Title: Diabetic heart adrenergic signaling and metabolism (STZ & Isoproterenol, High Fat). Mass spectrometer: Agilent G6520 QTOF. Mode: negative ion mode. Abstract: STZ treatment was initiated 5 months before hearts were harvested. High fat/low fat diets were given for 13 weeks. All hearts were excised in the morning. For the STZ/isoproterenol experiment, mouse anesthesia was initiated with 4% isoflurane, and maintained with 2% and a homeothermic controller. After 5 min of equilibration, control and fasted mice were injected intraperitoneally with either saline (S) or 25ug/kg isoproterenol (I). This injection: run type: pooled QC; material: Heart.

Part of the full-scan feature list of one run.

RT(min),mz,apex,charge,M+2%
29.89,889.530,2.2e3,-,-
29.90,621.280,1.4e3,-,-
29.92,943.477,3.9e3,-,-
29.92,968.521,1.4e3,-,-
29.94,989.491,1.1e3,-,-
29.95,907.500,4.6e3,-,-
29.95,280.971,8.8e2,-,-
29.97,967.515,2.3e3,-,-
29.97,674.460,9.4e2,1,-
29.97,796.284,8.7e2,-,-
30.10,763.501,1.0e3,-,-
30.10,407.141,8.5e2,-,-
30.12,809.548,1.2e3,-,-
30.14,465.111,1.2e3,-,-
30.15,745.451,8.7e2,-,-
30.17,247.038,8.5e2,-,-
30.19,208.060,9.3e2,-,-
30.20,763.494,1.0e3,-,-
30.24,227.190,9.0e2,-,-
30.25,761.506,3.8e3,-,-
30.25,739.483,2.8e3,-,-
30.29,892.571,1.3e3,-,-
30.30,959.942,1.4e3,-,-
30.30,194.928,8.5e2,-,-
30.32,873.552,1.1e3,-,-
30.39,289.044,1.1e3,-,-
30.42,715.481,1.5e3,-,-
30.42,799.519,1.4e3,1,-
30.45,309.208,1.5e3,-,-
30.48,176.035,1.7e3,-,-
30.48,777.488,8.5e2,-,-
30.52,804.450,1.3e3,-,-
30.57,856.482,3.4e3,1,-
30.57,838.523,1.4e3,-,-
30.63,841.549,9.8e2,-,-
30.65,848.553,1.3e3,-,-
30.67,770.515,8.5e2,-,-
30.68,327.218,1.9e3,-,-
30.68,176.036,1.5e3,-,-
30.68,841.540,8.5e2,-,-
